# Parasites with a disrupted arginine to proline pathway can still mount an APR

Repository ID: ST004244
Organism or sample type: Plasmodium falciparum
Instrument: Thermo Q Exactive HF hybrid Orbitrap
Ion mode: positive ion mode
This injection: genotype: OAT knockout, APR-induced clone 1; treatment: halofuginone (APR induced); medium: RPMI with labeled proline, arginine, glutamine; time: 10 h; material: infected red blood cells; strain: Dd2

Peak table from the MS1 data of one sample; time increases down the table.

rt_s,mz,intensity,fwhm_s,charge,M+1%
467,248.891,1.6e6,1,-,-
467,122.925,1.4e6,1,-,-
468,258.899,1.7e6,1,-,-
468,148.060,6.9e5,1,-,-
468,197.041,1.5e6,1,-,-
468,196.170,2.4e6,12,-,-
468,300.862,1.2e6,4,-,-
468,378.900,1.2e6,6,-,-
468,446.887,8.7e5,4,1,7
468,124.087,8.6e5,7,-,-
468,390.831,6.4e5,3,-,-
468,452.853,5.1e5,3,-,-
468,216.923,4.3e5,1,-,-
468,287.010,4.3e5,3,-,-
468,248.891,2.9e6,5,-,-
468,316.878,1.7e6,6,1,3
468,338.860,1.1e6,4,-,-
468,310.912,1.0e6,7,1,6
468,270.873,1.0e6,4,-,-
468,219.023,7.2e5,3,-,-
468,384.865,5.8e5,3,-,-
468,322.844,4.8e5,3,-,-
468,368.850,4.4e5,3,-,-
469,198.185,3.3e6,2,-,-
469,197.041,1.6e6,2,-,-
469,278.880,1.3e6,7,-,-
469,182.902,6.2e5,3,-,-
469,192.024,4.1e5,3,-,-
469,174.938,1.7e6,8,1,3
469,135.067,9.7e5,4,-,-
469,213.015,1.2e6,3,-,-
470,106.951,2.1e6,3,-,-
470,332.852,1.4e6,6,1,3
470,148.060,1.3e6,2,-,-
470,234.997,8.2e5,3,-,-
470,462.861,7.5e5,6,1,8
470,354.834,6.8e5,6,-,-
470,400.839,5.7e5,6,-,-
470,250.971,5.6e5,3,-,-
470,302.984,5.4e5,3,-,-
470,294.854,5.4e5,6,-,-
470,318.958,4.1e5,3,-,-
470,468.827,3.9e5,6,-,-
470,198.185,3.1e6,1,-,-
470,174.896,2.5e6,2,-,-
470,252.045,6.5e5,6,1,12
470,264.865,1.9e6,6,-,-
470,394.874,1.3e6,6,-,-
470,326.886,1.2e6,5,-,-
470,410.847,1.0e6,4,1,6
470,348.826,9.1e5,4,-,-
470,290.847,7.4e5,4,-,-
470,478.835,7.0e5,4,1,7
470,316.836,6.0e5,6,-,-
470,286.847,5.3e5,6,-,-
470,214.850,4.9e5,3,-,-
470,426.821,4.6e5,3,-,-
470,416.813,4.4e5,5,-,-
471,274.873,3.8e6,4,1,4
471,190.912,2.8e6,5,1,3
471,212.852,2.1e6,4,-,-
471,124.923,2.1e6,3,-,-
471,206.886,1.3e6,4,1,2
471,198.876,8.7e5,5,-,-
471,342.860,8.1e5,4,-,-
471,280.839,7.0e5,4,-,-
471,182.902,6.0e5,5,-,-
471,494.809,3.9e5,3,-,-
471,90.977,3.8e6,1,-,-
472,198.185,3.0e6,2,-,-
472,104.107,2.5e6,2,-,-
472,102.128,8.0e5,2,-,-
473,124.923,1.7e6,3,-,-
473,158.027,1.4e6,6,-,-
473,150.112,1.2e6,2,-,-
473,216.085,8.5e5,6,-,-
473,118.065,5.0e5,4,-,-
473,104.107,3.8e6,2,1,5
473,212.852,7.6e5,2,-,-
473,616.298,4.1e5,4,1,25
473,548.311,3.8e6,4,1,28
473,532.337,1.1e6,4,-,-
474,150.112,1.4e6,2,1,7
474,158.027,1.3e6,2,-,-
474,188.068,7.5e5,2,1,9
474,248.891,1.6e6,4,1,2
474,187.225,1.1e6,6,-,-
475,172.094,8.9e5,4,1,6
475,104.107,3.0e6,2,-,-
475,123.055,6.9e5,1,-,-
475,164.128,5.9e5,5,1,10
475,255.097,1.2e6,4,1,15
476,158.027,1.3e6,1,-,-
476,141.000,5.0e5,5,-,-
476,150.112,7.1e5,2,-,-
477,100.076,2.2e6,2,-,-
477,196.878,7.9e5,3,-,-
477,141.000,5.1e5,2,-,-
477,216.085,8.8e5,3,-,-
477,144.982,7.3e5,21,-,-
478,216.922,4.5e5,1,-,-
478,124.087,8.6e5,4,-,-
478,196.170,2.7e6,6,-,-
479,198.185,3.6e6,4,-,-
479,100.076,2.7e6,2,-,-
479,158.027,1.6e6,1,-,-
479,141.000,5.2e5,3,-,-
479,210.089,4.0e5,1,-,-
480,122.925,8.7e5,3,-,-
480,198.185,3.8e6,2,-,-
480,124.087,9.1e5,6,-,-
481,348.070,2.1e6,6,1,11
481,180.904,1.6e6,3,-,-
481,232.917,8.3e5,3,-,-
481,370.052,7.9e5,5,1,11
482,102.128,9.1e5,10,-,-
482,210.089,5.9e5,5,1,12
482,172.133,3.8e5,10,-,-
482,100.076,2.8e6,4,-,-
482,144.982,7.4e5,4,-,-
482,130.159,6.0e5,9,-,-
482,141.000,5.2e5,1,-,-
482,118.065,5.2e5,9,-,-
482,90.091,4.1e5,2,-,-
483,158.027,1.7e6,1,-,-
483,187.225,1.0e6,1,-,-
483,120.102,1.1e6,2,-,-
484,198.185,3.8e6,6,-,-
484,164.930,2.7e6,2,-,-
484,241.102,2.1e6,1,-,-
484,102.128,8.6e5,2,-,-
484,90.091,5.7e5,3,-,-
484,196.170,2.8e6,6,-,-
484,180.904,9.5e5,2,-,-
484,118.065,5.3e5,3,-,-
485,215.093,2.7e6,33,-,-
485,141.000,6.2e5,4,-,-
485,239.100,2.1e6,2,-,-
485,575.098,7.3e5,2,-,-
485,367.031,5.5e5,3,-,-
485,419.044,4.5e5,3,-,-
485,559.124,2.0e6,1,1,17
485,351.057,1.9e6,7,1,11
485,239.125,5.3e5,2,-,-
485,239.083,4.6e5,1,-,-
486,543.151,1.7e6,6,1,17
486,403.028,5.5e5,7,-,-
486,132.066,8.5e5,4,-,-
486,216.085,1.1e6,5,-,-
486,99.091,6.4e5,3,-,-
486,278.058,5.1e5,2,-,-
487,262.084,1.1e6,5,-,-
487,226.951,1.4e6,1,-,-
487,262.087,1.3e6,4,-,-
487,302.114,1.1e6,3,-,-
487,715.303,9.7e5,3,1,32
487,775.240,8.5e5,3,1,28
487,152.037,5.5e5,4,-,-
487,124.795,4.5e5,4,-,-
487,537.143,2.7e6,4,1,24
487,781.248,1.6e6,4,-,-
487,131.118,9.0e5,6,-,-
487,278.061,5.6e5,3,-,-
488,133.061,1.3e6,3,-,-
488,753.258,7.2e5,3,1,32
488,281.056,4.5e5,4,-,-
488,158.027,1.9e6,2,-,-
488,118.065,6.9e5,8,-,-
488,522.172,1.6e6,4,1,13
488,523.164,8.4e5,4,-,-
488,280.063,6.0e5,4,-,-
488,797.222,4.8e5,4,-,-
488,782.250,3.9e5,4,-,-
489,284.163,2.2e6,7,-,-
489,155.043,4.4e5,2,-,-
490,196.170,3.0e6,4,-,-
490,559.124,1.3e6,3,1,20
490,164.930,1.1e6,2,-,-
490,194.115,8.1e5,15,1,12
490,575.098,7.0e5,2,1,14
490,130.159,6.9e5,8,-,-
491,301.041,5.7e5,4,-,-
491,198.185,4.0e6,4,-,-
491,100.076,2.9e6,3,-,-
491,317.016,6.7e5,3,1,8
492,102.128,9.0e5,9,-,-
492,142.948,2.2e6,3,-,-
494,144.982,8.0e5,6,-,-
494,187.225,1.3e6,3,-,-
494,102.128,9.6e5,4,-,-
494,100.076,2.6e6,3,-,-
494,90.977,1.5e6,3,-,-
494,226.951,1.5e6,5,-,-
494,164.930,1.0e6,6,-,-
495,118.066,4.8e5,1,-,-
495,158.027,1.6e6,3,-,-
495,216.085,1.0e6,7,-,-
495,141.000,6.4e5,3,-,-
495,152.093,2.4e6,4,-,-
495,187.225,1.2e6,2,-,-
495,135.067,1.1e6,3,-,-
495,174.075,6.2e5,5,-,-
495,196.057,4.0e5,4,-,-
496,142.948,1.7e6,5,-,-
496,147.076,5.0e5,3,1,8
496,117.068,4.8e5,1,-,-
496,90.977,9.5e5,2,-,-
497,199.189,6.0e5,44,-,-
497,196.170,3.2e6,12,1,13
497,187.225,1.3e6,3,-,-
497,192.123,9.0e5,1,-,-
497,130.159,7.2e5,3,-,-
497,118.086,5.6e5,9,-,-
497,90.977,1.2e6,4,-,-
498,100.076,2.9e6,1,-,-
498,247.159,5.8e5,5,-,-
498,141.000,5.4e5,2,-,-
499,117.068,3.0e6,3,-,-
499,144.982,8.8e5,7,1,7
499,102.128,9.2e5,1,-,-
499,203.139,6.3e5,3,-,-
499,206.140,5.1e5,11,-,-
499,100.076,2.8e6,2,-,-
499,142.948,1.4e6,2,-,-
499,118.086,5.6e5,2,-,-
500,192.123,2.8e6,4,-,-
500,102.128,9.0e5,1,-,-
501,248.164,2.0e6,11,-,-
501,195.088,5.5e5,27,-,-
501,226.951,1.4e6,2,1,2
501,90.977,1.2e6,7,-,-
501,141.000,6.7e5,4,1,7
501,118.065,5.7e5,2,-,-
501,117.068,1.1e6,2,-,-
502,100.076,3.0e6,3,-,-
502,142.948,1.3e6,5,-,-
502,118.086,6.2e5,3,-,-
502,192.123,1.1e6,1,-,-
502,102.128,9.2e5,1,-,-
502,146.980,4.5e5,15,-,-
503,144.982,8.5e5,2,-,-
503,216.085,1.3e6,13,-,-
504,158.027,2.3e6,2,-,-
504,141.000,7.5e5,2,-,-
504,100.076,2.8e6,2,-,-
504,144.982,1.0e6,1,-,-
504,102.128,9.4e5,4,-,-
504,164.930,7.1e5,4,-,-
504,104.107,3.0e6,1,-,-
504,130.159,6.9e5,3,-,-
504,187.108,6.1e5,4,-,-
505,118.086,6.9e5,8,-,-
505,116.071,9.2e5,3,-,-
505,190.107,5.7e5,2,1,11
505,118.065,5.7e5,3,-,-
505,288.289,5.4e5,86,-,-
505,125.986,4.4e5,18,-,-
505,141.000,5.8e5,1,-,-
506,116.071,6.3e5,7,-,-
506,144.982,1.0e6,4,-,-
506,130.159,6.6e5,2,-,-
508,118.065,6.2e5,4,-,-
508,158.027,2.2e6,4,-,-
508,231.116,7.8e5,24,-,-
508,141.000,6.3e5,2,-,-
508,124.087,3.2e6,3,-,-
508,184.986,1.1e6,5,-,-
509,199.157,1.4e6,1,-,-
509,132.077,7.4e5,1,-,-
509,105.104,6.4e5,4,-,-
509,226.951,1.1e6,1,-,-
509,142.948,1.0e6,3,-,-
509,90.977,9.7e5,1,-,-
509,187.225,1.3e6,1,-,-
509,164.930,6.1e5,6,-,-
510,100.076,3.0e6,6,-,-
510,199.157,2.2e6,2,2,27
510,146.980,4.4e5,8,-,-
510,104.105,7.1e5,2,-,-
511,102.128,1.1e6,5,-,-
511,141.000,6.3e5,4,-,-
511,196.170,3.0e6,4,1,15
511,142.948,9.2e5,4,-,-
511,139.988,4.3e5,5,-,-
511,324.058,4.3e5,8,-,-
512,184.986,1.5e6,3,-,-
512,154.059,5.5e5,3,-,-
512,74.096,3.9e6,2,-,-
512,124.087,2.0e6,3,-,-
512,130.159,6.5e5,6,-,-
512,90.977,6.0e5,3,-,-
512,170.033,4.2e5,3,-,-
513,158.027,1.9e6,2,-,-
513,141.000,7.5e5,5,-,-
513,199.189,4.5e5,1,-,-
514,160.133,1.8e6,4,-,-
514,118.086,7.1e5,2,-,-
514,143.959,7.0e5,7,1,5
514,90.977,7.0e5,1,-,-
514,140.996,4.1e5,2,-,-
514,102.128,1.0e6,2,-,-
514,130.159,7.6e5,4,-,-
514,253.121,6.4e5,3,1,11
514,74.096,4.0e6,4,-,-
514,184.986,1.8e6,2,-,-
514,144.982,1.0e6,3,-,-
514,186.981,7.2e5,6,-,-
514,118.086,7.0e5,2,-,-
514,164.930,4.9e5,2,-,-
514,146.980,4.5e5,4,-,-
515,132.077,1.3e6,2,-,-
515,187.225,1.2e6,1,-,-
515,160.133,1.1e6,2,-,-
515,184.986,1.8e6,1,-,-
515,144.982,9.2e5,1,-,-
515,142.948,7.5e5,6,-,-
515,90.977,5.7e5,4,-,-
515,140.996,3.8e5,1,-,-
515,158.027,1.9e6,5,-,-
516,105.110,4.0e5,3,-,-
516,139.988,4.5e5,5,-,-
516,160.133,5.2e5,3,-,-
517,74.096,3.8e6,1,-,-
517,175.054,1.1e6,1,-,-
517,160.097,4.0e5,3,1,9
517,198.185,4.0e6,2,1,15
517,118.086,7.7e5,3,-,-
517,195.088,5.1e5,7,-,-
517,125.986,4.8e5,8,-,-
517,146.980,4.7e5,2,-,-
517,140.996,4.2e5,5,-,-
518,187.225,1.3e6,2,-,-
518,130.159,6.6e5,2,-,-
518,102.128,1.1e6,2,-,-
518,74.096,3.8e6,3,-,-
519,141.000,5.2e5,3,-,-
519,175.054,1.8e6,4,1,8
519,144.982,9.4e5,1,-,-
519,139.988,5.2e5,3,-,-
519,125.986,4.5e5,1,-,-
519,184.986,1.9e6,4,-,-
519,118.086,7.7e5,1,-,-
519,90.977,5.7e5,2,-,-
519,164.930,4.2e5,2,-,-
520,100.076,2.9e6,2,-,-
520,124.087,1.5e6,2,-,-
521,139.988,5.5e5,6,-,-
521,196.170,3.1e6,10,-,-
521,100.076,3.0e6,2,-,-
521,100.076,2.9e6,2,-,-
521,140.996,4.3e5,5,-,-
522,255.101,1.7e6,5,1,8
522,118.086,8.8e5,2,-,-
522,141.000,6.5e5,5,-,-
522,125.986,5.0e5,5,-,-
522,143.959,8.1e5,8,-,-
522,102.128,1.1e6,17,-,-
522,186.981,7.8e5,12,1,7
523,118.086,9.3e5,1,-,-
523,158.027,1.7e6,7,-,-
523,216.085,1.0e6,4,-,-
523,118.065,6.0e5,13,-,-
523,74.096,3.6e6,2,-,-
523,143.959,7.9e5,3,-,-
523,164.930,4.6e5,5,-,-
524,74.096,3.4e6,1,-,-
524,146.980,4.6e5,5,-,-
525,184.986,1.7e6,3,-,-
525,90.977,4.3e5,6,-,-
525,118.086,9.0e5,2,-,-
525,118.065,5.3e5,3,-,-
525,74.096,3.6e6,3,-,-
526,144.982,9.4e5,3,-,-
526,128.019,8.7e5,2,-,-
526,210.196,1.6e6,4,1,13
527,110.009,2.0e6,2,-,-
527,140.996,4.1e5,2,1,5
527,128.019,1.1e6,1,-,-
527,144.982,9.8e5,1,-,-
527,146.980,4.7e5,4,-,-
528,110.009,2.8e6,2,-,-
528,104.107,1.9e6,7,-,-
528,221.170,8.8e5,4,2,23
528,158.027,1.8e6,2,-,-
528,141.000,6.2e5,3,-,-
528,118.065,5.8e5,13,-,-
528,112.006,4.5e5,11,-,-
528,187.225,1.2e6,1,-,-
528,124.087,1.1e6,1,-,-
528,144.982,9.3e5,2,-,-
528,172.133,7.3e5,51,-,-
528,196.181,4.1e5,1,-,-
529,196.170,3.0e6,2,-,-
529,74.096,3.7e6,2,-,-
529,128.019,1.5e6,10,1,14
529,530.282,7.3e5,6,1,25
530,74.096,3.2e6,2,-,-
530,124.087,1.1e6,4,-,-
530,141.000,6.0e5,2,-,-
530,130.159,7.1e5,6,-,-
